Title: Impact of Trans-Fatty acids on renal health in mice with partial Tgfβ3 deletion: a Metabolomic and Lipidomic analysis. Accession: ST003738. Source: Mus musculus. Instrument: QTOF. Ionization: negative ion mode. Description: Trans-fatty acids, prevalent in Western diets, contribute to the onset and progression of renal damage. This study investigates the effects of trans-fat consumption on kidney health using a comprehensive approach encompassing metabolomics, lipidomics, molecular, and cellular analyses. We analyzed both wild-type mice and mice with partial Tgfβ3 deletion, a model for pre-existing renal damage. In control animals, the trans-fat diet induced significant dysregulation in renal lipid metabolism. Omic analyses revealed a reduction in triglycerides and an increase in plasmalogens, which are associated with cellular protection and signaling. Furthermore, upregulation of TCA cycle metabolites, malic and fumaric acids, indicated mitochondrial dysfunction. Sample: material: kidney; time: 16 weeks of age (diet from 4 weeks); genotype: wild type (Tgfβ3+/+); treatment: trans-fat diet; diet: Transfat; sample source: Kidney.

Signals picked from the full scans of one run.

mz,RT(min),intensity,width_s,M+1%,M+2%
761.561,11.48,1.4e3,12,-,-
144.897,11.48,1.2e3,248,-,-
686.532,11.50,2.1e3,32,-,-
875.508,11.50,1.2e3,38,-,-
714.552,11.52,1.8e3,12,52,-
890.473,11.52,1.6e3,36,-,-
949.510,11.52,1.2e3,30,-,-
760.558,11.53,2.9e3,13,-,-
239.906,11.53,9.8e2,77,-,-
841.501,11.55,1.5e3,28,-,-
196.970,11.55,9.9e2,212,-,-
180.988,11.57,2.9e3,15,-,-
554.480,11.57,1.8e3,11,33,-
310.965,11.57,1.5e3,255,-,-
815.543,11.57,1.2e3,36,-,-
735.522,11.58,1.2e3,25,-,-
521.992,11.60,2.3e3,161,-,-
225.006,11.60,1.1e3,7,-,-
220.976,11.62,3.2e3,256,-,-
301.932,11.62,1.4e3,160,-,-
842.506,11.62,1.0e3,31,-,-
817.501,11.65,3.5e3,40,51,21
352.866,11.65,1.1e3,8,-,-
820.064,11.67,1.7e3,240,60,-
794.506,11.67,1.6e3,41,-,-
202.929,11.67,8.7e2,28,-,-
447.975,11.70,3.3e3,219,-,-
1051.943,11.70,1.1e3,233,-,-
793.502,11.72,3.0e3,41,-,-
532.021,11.75,3.8e3,246,-,-
765.575,11.77,3.1e3,22,45,-
598.008,11.77,1.2e3,162,-,-
180.987,11.78,3.0e3,43,-,-
97.932,11.78,1.3e3,22,-,-
370.003,11.80,2.0e3,247,-,-
180.917,11.82,1.3e3,134,-,-
146.962,11.83,1.0e3,7,-,-
218.984,11.83,8.9e2,144,-,-
981.940,11.87,1.2e3,424,-,-
522.992,11.88,1.1e3,157,-,-
293.987,11.90,2.1e3,244,-,-
394.891,11.90,9.6e2,298,-,-
225.006,11.90,9.0e2,28,-,-
763.560,11.92,3.0e3,22,45,-
352.859,11.92,1.6e3,39,-,-
801.537,11.92,1.1e3,25,-,-
625.108,11.97,1.1e3,160,-,-
448.976,11.98,1.4e3,159,-,-
365.921,11.98,1.0e3,89,-,-
282.011,12.00,1.6e3,160,-,-
671.029,12.00,9.6e2,220,-,-
299.936,12.02,3.0e3,167,-,-
330.954,12.02,1.9e3,162,-,-
130.944,12.02,1.6e3,28,-,-
160.976,12.02,9.0e2,12,-,-
956.969,12.02,8.9e2,157,-,-
160.893,12.03,1.0e3,154,-,-
328.956,12.05,3.8e3,160,-,-
292.985,12.05,9.1e2,12,-,-
294.955,12.05,8.9e2,330,-,-
218.868,12.07,1.0e3,107,-,-
140.900,12.08,9.1e2,324,-,-
812.548,12.10,1.3e3,12,-,-
804.533,12.10,1.1e3,18,-,-
855.503,12.13,1.6e3,21,58,-
698.557,12.13,1.5e3,11,-,-
176.950,12.15,9.0e2,24,-,-
804.528,12.17,1.1e3,22,-,-
352.861,12.18,1.5e3,42,-,-
316.948,12.18,1.4e3,113,-,-
534.490,12.20,2.6e3,16,39,-
570.466,12.20,2.2e3,16,45,44
292.982,12.20,9.7e2,79,-,-
144.923,12.20,9.2e2,56,-,-
669.383,12.22,3.2e3,16,39,40
235.926,12.22,2.4e3,202,-,-
114.949,12.22,9.2e2,13,-,-
402.976,12.23,1.1e3,66,-,-
597.485,12.25,2.3e3,16,41,-
162.839,12.25,1.4e3,41,-,-
822.527,12.25,1.3e3,38,58,-
798.528,12.28,2.0e3,24,-,-
378.919,12.30,1.7e3,225,-,-
748.514,12.30,1.4e3,38,-,-
878.088,12.30,1.3e3,133,-,-
771.565,12.33,1.9e3,18,49,-
745.501,12.33,1.3e3,17,73,-
384.936,12.33,1.0e3,103,-,-
659.513,12.35,9.8e2,15,-,-
759.565,12.36,1.0e3,13,-,-
381.987,12.40,1.9e3,250,-,-
806.531,12.40,1.3e3,34,-,-
607.040,12.41,1.7e3,105,-,-
842.505,12.43,1.1e3,8,-,-
680.058,12.45,2.6e3,253,-,-
861.544,12.46,1.9e3,28,-,-
847.490,12.46,1.8e3,28,-,-
1081.483,12.46,1.2e3,36,69,-
600.521,12.46,1.0e3,11,-,-
164.895,12.46,8.9e2,51,-,-
